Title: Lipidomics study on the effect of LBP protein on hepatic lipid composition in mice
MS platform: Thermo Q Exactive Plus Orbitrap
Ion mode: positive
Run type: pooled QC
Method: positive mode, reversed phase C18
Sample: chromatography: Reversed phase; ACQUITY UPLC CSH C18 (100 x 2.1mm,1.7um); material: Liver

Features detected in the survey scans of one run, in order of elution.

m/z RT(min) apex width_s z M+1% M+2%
710.5752 10.98 1.9e6 7 - - -
770.6083 10.98 1.7e6 7 - - -
715.5306 10.98 8.9e5 8 1 59 -
1356.0385 10.98 6.9e5 7 1 88 -
768.6528 10.98 5.6e5 5 - - -
754.5780 11.00 4.1e6 7 1 39 15
552.5373 11.00 1.3e6 6 1 47 -
574.5198 11.00 8.0e5 4 - - -
816.5548 11.02 4.9e6 6 1 49 14
888.6511 11.02 3.5e6 8 1 68 25
534.5269 11.02 7.1e5 6 - - -
736.5863 11.02 5.3e5 13 - - -
766.6147 11.03 6.2e6 7 1 53 15
780.5917 11.03 2.5e6 8 1 45 -
200.1515 11.03 1.2e6 7 - - -
200.1574 11.03 1.1e6 5 - - -
200.4023 11.03 5.6e5 5 - - -
200.4081 11.03 4.9e5 5 - - -
1588.1333 11.03 4.9e5 5 - - -
664.4610 11.03 4.8e5 12 - - -
1594.1833 11.03 4.4e5 4 - - -
890.5910 11.03 4.3e5 4 - - -
860.6178 11.05 9.1e6 7 1 54 -
884.6176 11.05 8.3e6 6 1 58 19
622.5441 11.05 7.5e6 7 1 41 8
627.4993 11.05 4.3e6 8 1 41 7
804.6296 11.05 3.2e6 7 1 46 13
1564.1357 11.05 1.6e6 8 1 81 44
540.5377 11.05 1.1e6 7 - - -
650.5756 11.05 9.9e5 9 1 50 -
209.6554 11.05 8.6e5 6 - - -
876.5911 11.05 7.8e5 6 - - -
1570.1883 11.05 7.4e5 4 1 76 -
452.4844 11.05 7.3e5 8 - - -
643.4734 11.05 6.8e5 10 1 34 -
209.6616 11.05 5.4e5 7 - - -
215.6619 11.05 5.0e5 6 - - -
209.9063 11.05 4.7e5 6 - - -
1586.1175 11.05 4.5e5 4 - - -
792.5554 11.07 1.1e7 7 1 45 -
1540.1372 11.07 2.3e6 5 1 106 49
814.5370 11.07 1.7e6 6 1 47 -
1563.1230 11.07 9.8e5 5 - - -
629.5533 11.07 8.6e5 7 1 36 -
900.5904 11.07 8.1e5 6 1 49 -
808.5277 11.07 7.9e5 6 - - -
215.6554 11.07 7.2e5 6 - - -
871.6951 11.07 5.5e5 6 - - -
857.6776 11.07 5.0e5 6 - - -
1609.2063 11.07 4.6e5 4 - - -
676.5310 11.07 4.5e5 5 - - -
848.6575 11.09 8.6e5 6 1 44 -
1583.1847 11.09 4.4e5 6 - - -
835.6066 11.11 5.1e6 7 - - -
826.6366 11.11 4.8e6 8 1 71 -
732.5578 11.11 2.9e6 9 1 52 -
850.5765 11.11 9.2e5 6 - - -
1522.1259 11.11 8.3e5 5 1 102 -
203.1518 11.11 6.5e5 8 - - -
845.6153 11.11 5.7e5 12 - - -
203.1575 11.11 4.9e5 7 - - -
550.6318 11.11 4.2e5 12 - - -
702.5467 11.13 5.9e6 6 1 42 -
685.1377 11.13 1.6e6 5 - - -
712.2400 11.13 1.5e6 6 1 74 62
842.6754 11.13 1.4e6 20 1 51 -
669.1837 11.13 1.4e6 6 - - -
686.1355 11.13 1.4e6 6 - - -
671.1817 11.13 6.6e5 6 - - -
868.6912 11.13 4.9e5 12 1 61 -
359.0298 11.13 4.8e5 5 - - -
774.5446 11.15 9.8e6 7 1 48 16
778.5778 11.15 9.1e6 6 1 46 -
1504.1157 11.15 1.5e6 5 1 95 36
796.5266 11.15 1.3e6 8 1 57 -
1534.1276 11.15 1.2e6 6 1 108 -
841.6619 11.15 9.1e5 11 - - -
724.5286 11.15 6.3e5 7 1 66 -
903.8234 11.15 6.0e5 5 - - -
879.7446 11.15 5.4e5 6 - - -
853.6826 11.15 5.1e5 5 - - -
905.8376 11.15 4.6e5 6 - - -
502.2947 11.15 4.3e5 5 - - -
229.1444 11.15 4.2e5 27 - - -
820.5310 11.15 4.2e5 5 - - -
804.5548 11.17 5.0e6 7 1 51 -
794.6074 11.17 1.5e6 8 - - -
716.5993 11.17 1.3e6 7 1 43 -
826.5380 11.17 7.8e5 6 1 50 -
828.5528 11.17 4.6e5 17 - - -
301.2173 11.19 4.3e6 6 1 25 -
584.5642 11.19 1.3e6 7 1 42 -
563.4671 11.21 3.2e6 6 1 37 -
691.5308 11.23 1.1e7 6 1 48 12
714.6085 11.23 2.5e6 6 1 49 -
558.5116 11.23 1.7e6 6 - - -
707.5062 11.23 1.6e6 5 1 63 19
545.4935 11.23 6.2e5 5 - - -
805.6322 11.23 4.9e5 6 - - -
523.5109 11.25 3.2e6 6 1 39 -
